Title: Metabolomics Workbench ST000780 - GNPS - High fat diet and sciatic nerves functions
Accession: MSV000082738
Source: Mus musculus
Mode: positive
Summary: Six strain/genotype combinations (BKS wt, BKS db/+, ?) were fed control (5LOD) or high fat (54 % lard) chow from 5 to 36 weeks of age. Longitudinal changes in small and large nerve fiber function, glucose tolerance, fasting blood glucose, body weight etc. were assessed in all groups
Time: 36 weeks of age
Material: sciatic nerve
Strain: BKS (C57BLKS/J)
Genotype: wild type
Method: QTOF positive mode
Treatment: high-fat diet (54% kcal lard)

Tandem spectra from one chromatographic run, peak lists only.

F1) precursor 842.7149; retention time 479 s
**strong (25-100%)** 184.0729 766.6516 604.5999 784.6662
**medium (5-25%)** 824.6830 59.0624 264.2680 662.6353 586.5907 680.6516 622.6155 185.0759 644.6237

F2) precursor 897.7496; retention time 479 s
**strong (25-100%)** 792.6688 810.6765 630.6140 897.7462
**medium (5-25%)** 264.2669 612.6000 712.6315 839.6990 648.6232

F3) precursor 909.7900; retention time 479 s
**strong (25-100%)** 792.6662 909.7794 810.6757 630.6146
**medium (5-25%)** 264.2676 612.6056 648.6235

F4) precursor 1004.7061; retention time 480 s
**strong (25-100%)** 1004.7041 792.6668 195.0354
**medium (5-25%)** 810.6782 630.6164
**weak (0-5%)** 612.6071 264.2679 648.6282

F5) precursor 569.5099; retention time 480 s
**strong (25-100%)** 551.5023
**medium (5-25%)** 313.2723
**weak (0-5%)** 341.2961

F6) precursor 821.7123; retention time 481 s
**strong (25-100%)** 804.6790 642.6296 624.6161 641.6232
**medium (5-25%)** 640.6244 623.6192 763.6131
**weak (0-5%)** 184.0753 622.6042 623.5865

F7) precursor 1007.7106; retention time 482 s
**strong (25-100%)** 813.6810
**medium (5-25%)** 1007.7071 184.0737

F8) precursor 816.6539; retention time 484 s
**strong (25-100%)** 816.6543 184.0746
**medium (5-25%)** 798.6691 185.0770 814.0510 636.6162 618.6061
**weak (0-5%)** 125.0015 184.9646 635.6123 617.6032

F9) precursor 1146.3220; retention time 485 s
**strong (25-100%)** 1146.3170
**medium (5-25%)** 371.1003 1111.2802 355.0711 429.0883 445.1194
**weak (0-5%)** 503.1049 281.0511 341.0190 415.0270 266.9990 221.0864 1095.2458 836.1546 741.1851 519.1356 297.0856 593.1526 577.1089 295.1098

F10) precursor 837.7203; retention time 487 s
**strong (25-100%)** 819.6852 778.6039 654.6124 657.6314
**medium (5-25%)** 639.6241 264.2673 656.6290
**weak (0-5%)** 675.6439

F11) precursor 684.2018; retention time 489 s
**strong (25-100%)** 684.2005 429.0881
**medium (5-25%)** 341.0178 355.0688 221.0840
**weak (0-5%)** 281.0486 207.0327 266.9993 400.9796 489.0527 147.0642 295.1022

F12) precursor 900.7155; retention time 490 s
**strong (25-100%)** 842.6602
**medium (5-25%)** 184.0727 715.6516

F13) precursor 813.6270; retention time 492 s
**strong (25-100%)** 184.0730 651.6449 633.6345
**medium (5-25%)** 795.6739 650.6403 632.6309 811.0686
**weak (0-5%)** 125.0000

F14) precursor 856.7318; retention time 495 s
**strong (25-100%)** 856.7265 838.6996
**medium (5-25%)** 676.6481 658.6371 780.6703 659.5938 618.6168 675.6489
**weak (0-5%)** 657.6338 339.2897 264.2679 798.6734 694.6595 395.3504 677.6066 646.6456

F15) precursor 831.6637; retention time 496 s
**strong (25-100%)** 813.6867 651.6377 633.6272
**medium (5-25%)** 650.6334 632.6246 631.6211 649.6286 265.2715 264.2683 669.6479 811.6812 621.6255
**weak (0-5%)** 266.2749 812.6841

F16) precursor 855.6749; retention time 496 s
**strong (25-100%)** 837.6976 675.6454 657.6343
**medium (5-25%)** 264.2681 674.6423 656.6310 645.6351
**weak (0-5%)** 693.6569

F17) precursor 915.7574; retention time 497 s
**strong (25-100%)** 810.6791 915.7549 648.6268 630.6118 828.6922
**medium (5-25%)** 264.2679 816.6467
**weak (0-5%)** 618.6158

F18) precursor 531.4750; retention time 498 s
**strong (25-100%)** 419.3467 475.4016
**medium (5-25%)** 107.0514 167.0676 149.0628 93.0823

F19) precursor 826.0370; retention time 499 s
**strong (25-100%)** 807.6895 645.6340
**medium (5-25%)** 262.2535 627.6246 263.2565 644.6326 264.2709
**weak (0-5%)** 663.6461 630.6163

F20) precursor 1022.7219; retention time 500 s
**strong (25-100%)** 1022.7177 195.0356
**medium (5-25%)** 810.6813 828.7006 648.6265
**weak (0-5%)** 630.6157 116.9675 184.0744

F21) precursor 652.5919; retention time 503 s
**strong (25-100%)** 634.6360 617.5459
**medium (5-25%)** 652.5890 265.2716 264.2688 355.3199 337.2729 616.6261 339.2858 351.2889 266.2733 353.2996 341.3058

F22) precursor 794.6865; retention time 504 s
**strong (25-100%)** 794.6785
**medium (5-25%)** 264.2674 614.6195 632.6301 616.6344
**weak (0-5%)** 282.2783 602.6194 252.2675 792.1337 368.3868 444.3300

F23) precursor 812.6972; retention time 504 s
**strong (25-100%)** 794.6761 632.6255 614.6162
**medium (5-25%)** 264.2664 812.6867 650.6375 616.6337 602.6187 796.5269 282.2774 796.7457 252.2670 796.9569 368.3868 795.8669 796.2856
**weak (0-5%)** 792.1360

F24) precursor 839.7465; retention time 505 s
**strong (25-100%)** 821.7024 659.6511
**medium (5-25%)** 641.6411 264.2682 265.2716 658.6468 677.6586

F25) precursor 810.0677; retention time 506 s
**strong (25-100%)** 630.6151 792.6621 264.2696 669.6171 419.3575 421.3639 390.2717 648.6290 392.2896
**medium (5-25%)** 612.6071 542.3588 792.6926 184.0742 632.6326 629.6132 347.3382 494.3940 493.3833 252.2725 418.3367 389.3171 648.5989 632.6566 630.6737 626.6396 544.3874 307.3120 669.6373

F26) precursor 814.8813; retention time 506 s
**strong (25-100%)** 796.6868 634.6375
**medium (5-25%)** 633.6360 616.6287 264.2685 265.2715 632.6326 652.6506 266.2756 615.6260 184.0740
**weak (0-5%)** 618.6440

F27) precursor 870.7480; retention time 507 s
**strong (25-100%)** 870.7418 794.6851
**medium (5-25%)** 632.6343 812.6950
**weak (0-5%)** 184.0735 264.2682 59.0633 614.6226 650.6450

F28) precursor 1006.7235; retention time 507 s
**strong (25-100%)** 1006.7205 794.6823 195.0361
**medium (5-25%)** 812.6938 632.6323
**weak (0-5%)** 614.6243 650.6412 264.2689 116.9684

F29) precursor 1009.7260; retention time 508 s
**strong (25-100%)** 815.6965
**medium (5-25%)** 1009.7247 184.0735

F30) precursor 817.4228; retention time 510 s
**strong (25-100%)** 184.0723 185.0751
**medium (5-25%)** 186.0767 799.6915 815.0784 655.6678
**weak (0-5%)** 124.9990

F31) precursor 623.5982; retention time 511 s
**strong (25-100%)** 340.2916 605.6028 339.2886 264.2664
**medium (5-25%)** 265.2708 341.3031 605.5413 587.5958 266.2833 267.2865
**weak (0-5%)** 606.5497

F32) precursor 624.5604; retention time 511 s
**strong (25-100%)** 339.2874 589.5519 340.2916 606.6035 607.5615 341.2947
**medium (5-25%)** 606.5451 265.2687 264.2657 266.2760 342.3065 588.5992
**weak (0-5%)** 267.2857

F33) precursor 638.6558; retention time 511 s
**strong (25-100%)** 603.5256 339.2901 341.3033 337.2758
**medium (5-25%)** 59.0617 620.6141
**weak (0-5%)** 580.6416

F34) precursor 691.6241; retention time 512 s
**strong (25-100%)** 674.5761 656.5659 342.3066 341.3051 390.3062
**medium (5-25%)** 389.3024 315.2673 316.2715
**weak (0-5%)** 370.3403 297.2574

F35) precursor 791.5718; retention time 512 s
**strong (25-100%)** 606.5524 791.5702 184.0721 195.0345
**medium (5-25%)** 594.5886 185.0738 612.5917 605.5495 186.0772

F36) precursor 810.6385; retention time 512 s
**strong (25-100%)** 810.6353 792.6644
**medium (5-25%)** 630.6149 419.3484 669.6125 392.2900 264.2663
**weak (0-5%)** 421.3650 612.6022 648.6226 390.2759 184.0737 391.3199 493.3880 542.3657 420.3209

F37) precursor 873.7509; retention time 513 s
**strong (25-100%)** 815.6960 694.6667 184.0726 856.7202 676.6565
**medium (5-25%)** 185.0757 688.6267 186.0771 844.6746

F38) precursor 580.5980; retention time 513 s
**strong (25-100%)** 580.5968 268.2977 562.5880
**medium (5-25%)** 312.3263 286.3102
**weak (0-5%)** 578.6907 95.0847 57.0716 239.2374 71.0879 240.2386 267.2683

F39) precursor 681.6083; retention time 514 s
**strong (25-100%)** 576.5054 408.3174 407.3145 384.3169 383.3140
**medium (5-25%)** 410.3347 382.3036 381.2975 575.5026 409.3300 604.5338 663.6460
**weak (0-5%)** 664.5558

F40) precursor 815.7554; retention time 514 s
**strong (25-100%)** 653.6578 184.0721 635.6481 652.6571
**medium (5-25%)** 797.6892 634.6471 813.0839 284.2939 617.6398
**weak (0-5%)** 124.9994 184.9624

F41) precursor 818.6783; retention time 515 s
**strong (25-100%)** 184.0723 185.0751
**medium (5-25%)** 816.0735 124.9990
**weak (0-5%)** 186.0766

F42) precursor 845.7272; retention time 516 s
**strong (25-100%)** 184.0731 185.0757
**medium (5-25%)** 842.9706 124.9999 184.9632
**weak (0-5%)** 683.6718 581.4361 810.6906

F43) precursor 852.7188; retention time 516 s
**strong (25-100%)** 711.6277
**medium (5-25%)** 834.7099 844.6725 425.3979 672.6631
**weak (0-5%)** 493.3853 184.0741

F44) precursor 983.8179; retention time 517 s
**strong (25-100%)** 966.7850 282.2789 308.2947 587.5389
**medium (5-25%)** 561.5223 983.8129 700.5280 280.2640
**weak (0-5%)** 589.5553 726.5439 789.6207

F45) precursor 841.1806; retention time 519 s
**strong (25-100%)** 837.6765 184.0730 815.6985 678.6732 841.1823 660.6621
**medium (5-25%)** 778.6116 781.6270 679.6796 661.6666 654.6202 807.5830 819.6652 818.6660 646.6469 683.5914
**weak (0-5%)** 657.6281 808.7017 838.6859 264.2691

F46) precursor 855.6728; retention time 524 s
**strong (25-100%)** 844.6754 184.0733 714.6448
**medium (5-25%)** 807.5845 683.5927 845.6820

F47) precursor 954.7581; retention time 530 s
**strong (25-100%)** 896.7044
**medium (5-25%)** 954.7581 760.5804 184.0731

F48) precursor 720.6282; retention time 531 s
**strong (25-100%)** 601.5166 421.3297 423.3451
**medium (5-25%)** 605.5482 703.5878
**weak (0-5%)** 263.2358

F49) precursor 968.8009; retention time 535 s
**strong (25-100%)** 968.7952 282.2782 589.5515
**medium (5-25%)** 310.3095 774.6085 700.5203 327.0745 607.5691 561.5273 184.0718
**weak (0-5%)** 910.7335 307.2987 563.5340 909.6186 704.5455 642.5916

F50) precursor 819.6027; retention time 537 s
**strong (25-100%)** 195.0353 184.0727
**medium (5-25%)** 185.0748 761.5841 634.5827
**weak (0-5%)** 116.9673

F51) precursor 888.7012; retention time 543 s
**strong (25-100%)** 853.7222 691.6475 872.6950 703.6564 830.6809 426.4011 690.6477 689.6426 340.2904
**medium (5-25%)** 709.6539 425.3981 427.4073 339.2900 573.4847 599.4957 571.4729 184.0719 871.7374 341.2948 575.5010 708.6534 601.5148 591.4959 608.4594 881.6765
**weak (0-5%)** 597.4821
